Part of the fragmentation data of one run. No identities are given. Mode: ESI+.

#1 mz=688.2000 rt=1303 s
{"mass": [149.045, 221.085, 343.017, 344.018, 345.015, 357.069, 358.069, 359.063, 361.027, 363.027],
 "ab": [44.0, 36.2, 100.0, 37.7, 39.9, 57.0, 31.4, 32.7, 57.9, 30.6]}

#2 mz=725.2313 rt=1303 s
{"mass": [467.339, 495.310, 563.170, 592.457, 637.316, 666.931, 689.616, 707.334, 708.353, 717.211],
 "ab": [25.1, 17.0, 24.5, 16.1, 53.5, 20.5, 30.6, 100.0, 24.7, 22.0]}

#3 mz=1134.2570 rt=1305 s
{"mass": [638.194, 671.179, 933.152, 1010.212, 1046.961, 1049.925, 1050.585, 1077.508, 1099.575, 1116.374],
 "ab": [32.6, 29.5, 31.0, 100.0, 27.6, 27.8, 41.3, 28.3, 28.4, 58.3]}

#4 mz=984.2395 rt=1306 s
{"mass": [266.999, 281.052, 285.011, 299.063, 341.019, 343.017, 355.071, 356.072, 357.068, 359.031],
 "ab": [23.0, 53.9, 40.8, 26.6, 38.0, 19.0, 100.0, 41.3, 51.1, 22.7]}

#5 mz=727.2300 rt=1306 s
{"mass": [436.797, 586.669, 615.713, 642.294, 683.103, 707.116, 710.483],
 "ab": [48.9, 46.5, 48.4, 44.6, 43.6, 43.9, 100.0]}

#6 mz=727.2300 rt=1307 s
{"mass": [577.066, 643.172, 666.685, 669.359, 691.784, 698.504, 708.715, 709.579, 710.553, 718.033],
 "ab": [17.6, 17.7, 17.5, 30.7, 20.2, 32.5, 36.6, 40.6, 100.0, 44.3]}

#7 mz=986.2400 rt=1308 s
{"mass": [355.129, 357.082, 373.110, 374.135, 431.143, 446.305, 447.327, 879.273, 935.242, 969.354],
 "ab": [36.3, 35.6, 37.6, 30.2, 40.3, 32.3, 31.1, 100.0, 69.4, 50.3]}

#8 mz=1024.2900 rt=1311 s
{"mass": [832.019, 936.246, 936.980, 939.369, 963.650, 966.189, 987.492, 989.622, 1005.958, 1006.970],
 "ab": [44.2, 34.1, 79.9, 100.0, 53.1, 83.6, 45.4, 54.2, 64.2, 64.1]}

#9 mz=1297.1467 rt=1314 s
{"mass": [1175.093, 1207.997, 1248.235, 1249.089, 1262.531, 1263.152, 1264.221, 1265.085, 1281.125],
 "ab": [14.9, 2.1, 2.9, 24.8, 24.4, 100.0, 5.2, 19.0, 7.7]}

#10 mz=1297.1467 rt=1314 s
{"mass": [1160.035, 1174.039, 1190.184, 1247.199, 1248.081, 1260.665, 1262.044, 1262.872, 1264.037, 1280.055],
 "ab": [2.2, 14.2, 2.1, 2.4, 25.1, 2.2, 100.0, 5.9, 14.3, 6.1]}

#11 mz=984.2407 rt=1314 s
{"mass": [223.064, 266.999, 281.051, 285.010, 299.064, 341.018, 355.071, 356.072, 357.069, 359.031],
 "ab": [27.8, 26.6, 44.7, 39.0, 30.7, 49.4, 100.0, 58.0, 39.3, 26.4]}

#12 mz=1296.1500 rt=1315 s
{"mass": [1173.139, 1189.016, 1247.126, 1261.045, 1261.879, 1263.048, 1279.178],
 "ab": [14.2, 3.1, 20.7, 100.0, 2.6, 18.5, 5.7]}

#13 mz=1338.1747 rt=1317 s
{"mass": [879.456, 991.176, 1119.567, 1189.021, 1251.141, 1278.866, 1281.334, 1302.542, 1307.057, 1322.061],
 "ab": [36.5, 32.9, 18.4, 43.6, 100.0, 24.2, 38.5, 43.7, 20.4, 17.0]}

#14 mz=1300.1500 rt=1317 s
{"mass": [1177.033, 1193.170, 1210.096, 1251.077, 1265.032, 1266.021, 1267.113, 1282.996],
 "ab": [15.1, 3.0, 2.7, 18.9, 100.0, 5.8, 15.4, 4.6]}

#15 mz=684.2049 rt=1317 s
{"mass": [149.045, 221.085, 225.044, 281.052, 285.011, 341.019, 355.071, 359.030, 400.986, 429.090],
 "ab": [32.2, 45.2, 26.0, 20.1, 18.6, 100.0, 52.0, 62.5, 16.3, 22.9]}

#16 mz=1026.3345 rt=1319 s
{"mass": [149.045, 266.999, 281.052, 285.011, 299.064, 341.019, 342.021, 355.071, 356.071, 359.030],
 "ab": [29.3, 28.9, 45.2, 42.3, 29.6, 56.2, 28.4, 100.0, 42.7, 34.3]}

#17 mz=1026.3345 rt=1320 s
{"mass": [149.045, 221.086, 225.044, 267.000, 281.052, 285.011, 299.063, 341.019, 355.072, 359.029],
 "ab": [26.1, 12.6, 21.1, 26.5, 52.7, 42.8, 40.3, 64.4, 100.0, 39.5]}

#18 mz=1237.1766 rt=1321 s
{"mass": [1027.126, 1100.108, 1101.096, 1115.041, 1131.106, 1189.040, 1203.072, 1204.060, 1205.099, 1220.976],
 "ab": [3.1, 3.2, 24.8, 14.3, 2.9, 100.0, 61.1, 5.8, 26.2, 18.1]}

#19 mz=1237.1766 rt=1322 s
{"mass": [1025.989, 1099.157, 1100.001, 1114.007, 1187.185, 1188.077, 1201.980, 1204.010, 1219.496, 1220.128],
 "ab": [3.7, 5.6, 26.2, 15.7, 10.1, 100.0, 68.4, 34.8, 8.3, 18.0]}

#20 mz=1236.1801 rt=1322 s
{"mass": [1025.069, 1099.061, 1113.111, 1129.232, 1187.079, 1201.075, 1201.787, 1203.119, 1219.055],
 "ab": [3.9, 28.1, 16.0, 2.8, 100.0, 59.6, 3.7, 30.3, 19.5]}

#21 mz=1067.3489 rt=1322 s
{"mass": [719.541, 755.941, 877.618, 918.021, 967.037, 979.072, 1005.115, 1007.171, 1023.704, 1031.288],
 "ab": [49.0, 39.5, 44.0, 48.7, 43.2, 100.0, 48.5, 39.0, 48.1, 45.3]}

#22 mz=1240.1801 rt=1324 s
{"mass": [1102.146, 1103.133, 1117.123, 1190.207, 1191.104, 1204.279, 1205.194, 1206.316, 1207.192, 1223.118],
 "ab": [4.5, 25.5, 11.8, 13.4, 100.0, 12.5, 51.4, 6.5, 27.1, 22.2]}

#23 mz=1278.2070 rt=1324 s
{"mass": [357.075, 971.260, 1103.317, 1117.259, 1176.125, 1190.845, 1194.175, 1216.691, 1226.469, 1249.391],
 "ab": [74.0, 35.7, 31.3, 87.7, 87.0, 100.0, 26.5, 22.6, 49.2, 81.9]}

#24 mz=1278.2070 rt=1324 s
{"mass": [939.772, 990.592, 1005.597, 1015.765, 1190.100, 1220.611, 1221.604, 1247.624, 1259.863, 1260.793],
 "ab": [30.1, 26.0, 37.9, 26.5, 39.5, 21.5, 27.9, 100.0, 30.4, 30.5]}

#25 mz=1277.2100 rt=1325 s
{"mass": [1040.396, 1099.220, 1101.183, 1114.362, 1115.263, 1189.282, 1241.404, 1242.215, 1249.406, 1260.301],
 "ab": [27.7, 23.5, 20.2, 26.2, 32.2, 100.0, 21.2, 42.1, 23.4, 41.1]}

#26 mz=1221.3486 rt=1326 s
{"mass": [281.089, 355.109, 357.163, 429.180, 430.270, 431.050, 503.107, 1185.648, 1187.066, 1187.766],
 "ab": [9.1, 21.5, 8.5, 14.9, 9.0, 9.0, 14.3, 11.9, 100.0, 8.9]}

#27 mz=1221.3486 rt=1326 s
{"mass": [281.095, 355.057, 356.013, 429.120, 430.068, 503.137, 504.104, 1184.604, 1185.445, 1186.165],
 "ab": [13.4, 24.4, 13.0, 25.7, 17.6, 15.2, 11.1, 16.2, 23.4, 100.0]}

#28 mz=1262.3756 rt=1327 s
{"mass": [341.093, 911.889, 953.241, 990.793, 1087.050, 1098.877, 1101.248, 1175.175, 1207.316, 1247.378],
 "ab": [15.2, 13.9, 21.5, 24.5, 14.4, 13.8, 33.6, 100.0, 21.0, 29.3]}

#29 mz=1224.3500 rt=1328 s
{"mass": [354.992, 357.153, 429.079, 430.310, 431.211, 504.238, 505.043, 893.361, 1188.163, 1189.135],
 "ab": [9.7, 17.3, 10.1, 12.9, 14.8, 15.5, 11.7, 10.0, 28.2, 100.0]}

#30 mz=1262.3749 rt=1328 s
{"mass": [610.058, 818.226, 952.559, 1012.339, 1039.594, 1040.248, 1099.199, 1174.210, 1224.351, 1227.068],
 "ab": [9.1, 10.9, 6.5, 6.0, 6.8, 7.8, 17.8, 100.0, 6.4, 17.2]}

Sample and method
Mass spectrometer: LTQ Velos ETD
Run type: blank
Method: lipidomics LC-MS/MS positive mode
Title: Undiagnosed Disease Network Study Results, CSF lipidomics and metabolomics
